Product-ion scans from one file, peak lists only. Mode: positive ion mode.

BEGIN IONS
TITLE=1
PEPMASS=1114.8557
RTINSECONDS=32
441.272 100
916.583 91
590.392 80
847.906 78
961.093 73
END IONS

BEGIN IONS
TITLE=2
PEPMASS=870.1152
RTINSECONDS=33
448.983 100
435.420 89
END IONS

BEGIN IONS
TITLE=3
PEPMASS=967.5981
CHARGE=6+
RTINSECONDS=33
2715.215 100
2940.538 100
1585.939 96
1073.432 84
947.057 81
1198.064 77
427.514 56
END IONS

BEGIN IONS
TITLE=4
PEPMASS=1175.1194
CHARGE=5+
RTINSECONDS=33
601.441 100
667.797 90
630.355 81
589.884 75
END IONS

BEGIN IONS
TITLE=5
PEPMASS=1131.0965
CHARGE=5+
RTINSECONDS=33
4502.113 100
2974.260 91
1311.661 74
2792.072 70
541.538 54
END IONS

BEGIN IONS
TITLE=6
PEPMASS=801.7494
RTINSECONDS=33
658.909 100
736.593 98
END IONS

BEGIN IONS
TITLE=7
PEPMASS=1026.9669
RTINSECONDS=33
874.562 100
825.779 97
END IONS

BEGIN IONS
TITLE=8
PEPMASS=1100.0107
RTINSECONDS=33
839.816 100
1026.829 90
1008.669 86
920.201 83
823.058 82
806.498 75
481.373 68
END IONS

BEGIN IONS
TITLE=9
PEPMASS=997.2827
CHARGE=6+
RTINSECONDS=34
4949.490 100
2660.475 74
1516.702 69
1350.197 68
600.668 59
618.886 55
END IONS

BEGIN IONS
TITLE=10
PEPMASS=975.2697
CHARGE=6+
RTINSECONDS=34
3826.671 100
2681.827 86
2906.288 79
1840.635 74
1775.232 72
1422.958 71
1524.241 65
773.692 61
921.736 59
520.777 57
END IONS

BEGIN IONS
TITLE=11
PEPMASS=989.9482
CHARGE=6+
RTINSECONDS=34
4192.980 100
1113.444 82
1352.858 81
1087.994 71
539.034 69
676.868 61
408.205 56
420.150 50
END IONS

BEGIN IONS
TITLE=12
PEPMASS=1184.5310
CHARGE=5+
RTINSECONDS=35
3281.330 100
521.628 68
442.721 54
END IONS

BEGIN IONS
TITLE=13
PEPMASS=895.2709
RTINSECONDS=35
402.706 100
451.743 83
END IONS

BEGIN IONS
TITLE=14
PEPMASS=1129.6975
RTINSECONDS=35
769.674 100
802.275 98
1001.296 97
1035.228 95
994.136 89
631.910 89
END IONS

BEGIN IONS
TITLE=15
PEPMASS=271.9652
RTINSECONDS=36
214.006 100
271.965 19
135.977 4
END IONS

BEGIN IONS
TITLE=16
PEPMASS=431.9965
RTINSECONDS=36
374.037 100
226.951 16
227.955 15
158.964 12
90.977 12
159.967 6
160.034 4
END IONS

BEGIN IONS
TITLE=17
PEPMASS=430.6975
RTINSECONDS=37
226.952 100
158.964 63
90.977 35
END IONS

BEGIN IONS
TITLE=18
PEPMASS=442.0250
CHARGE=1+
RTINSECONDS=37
374.037 100
END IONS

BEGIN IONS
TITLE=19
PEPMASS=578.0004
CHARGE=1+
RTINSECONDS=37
374.037 100
396.020 30
464.005 10
END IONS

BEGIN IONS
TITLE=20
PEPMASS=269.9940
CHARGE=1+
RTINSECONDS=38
134.019 100
202.887 8
252.084 8
164.930 7
170.043 6
141.052 4
END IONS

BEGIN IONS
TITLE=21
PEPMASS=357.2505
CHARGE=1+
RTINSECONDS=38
357.250 100
229.154 3
142.086 3
221.039 2
180.904 2
72.081 2
96.114 1
94.001 1
288.851 1
END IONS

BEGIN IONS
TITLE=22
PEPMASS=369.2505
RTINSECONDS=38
369.250 100
96.922 19
84.081 6
241.155 5
106.950 4
304.835 2
254.900 2
164.931 1
232.897 1
87.904 1
56.993 1
181.032 1
74.057 1
79.908 1
68.889 1
END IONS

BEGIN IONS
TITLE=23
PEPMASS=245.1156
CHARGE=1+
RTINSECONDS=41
245.116 100
186.912 3
184.938 3
142.032 2
185.942 2
227.085 1
170.028 1
END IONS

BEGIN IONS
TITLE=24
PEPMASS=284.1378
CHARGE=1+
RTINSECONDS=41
284.136 100
164.930 23
225.063 16
233.777 3
256.226 2
172.802 2
78.950 2
END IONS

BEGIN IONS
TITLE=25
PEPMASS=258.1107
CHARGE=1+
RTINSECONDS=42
104.107 100
258.110 43
184.074 3
125.000 3
END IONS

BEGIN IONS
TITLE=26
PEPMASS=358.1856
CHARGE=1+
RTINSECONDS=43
184.073 100
175.119 8
END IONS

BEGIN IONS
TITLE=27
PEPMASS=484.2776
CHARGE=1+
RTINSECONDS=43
484.277 100
351.239 8
84.081 3
448.860 2
326.761 2
431.508 2
375.682 1
END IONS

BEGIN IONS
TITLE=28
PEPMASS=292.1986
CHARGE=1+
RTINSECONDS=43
118.086 100
175.119 56
END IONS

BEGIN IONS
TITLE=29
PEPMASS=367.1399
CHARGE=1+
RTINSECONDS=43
184.073 100
104.107 55
367.139 9
END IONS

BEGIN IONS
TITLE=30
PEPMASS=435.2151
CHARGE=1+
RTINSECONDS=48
435.214 100
196.143 3
109.010 3
END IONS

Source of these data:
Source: Homo sapiens
MS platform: Thermo Q Exactive Orbitrap
Preparation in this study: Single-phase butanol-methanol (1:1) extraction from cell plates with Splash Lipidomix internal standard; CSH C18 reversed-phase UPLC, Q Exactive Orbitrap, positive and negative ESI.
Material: LNCaP AI cells
Extract: butanol-methanol (1:1)
Strain: LNCaP AI
Method: positive polarity, reversed-phase C18
Run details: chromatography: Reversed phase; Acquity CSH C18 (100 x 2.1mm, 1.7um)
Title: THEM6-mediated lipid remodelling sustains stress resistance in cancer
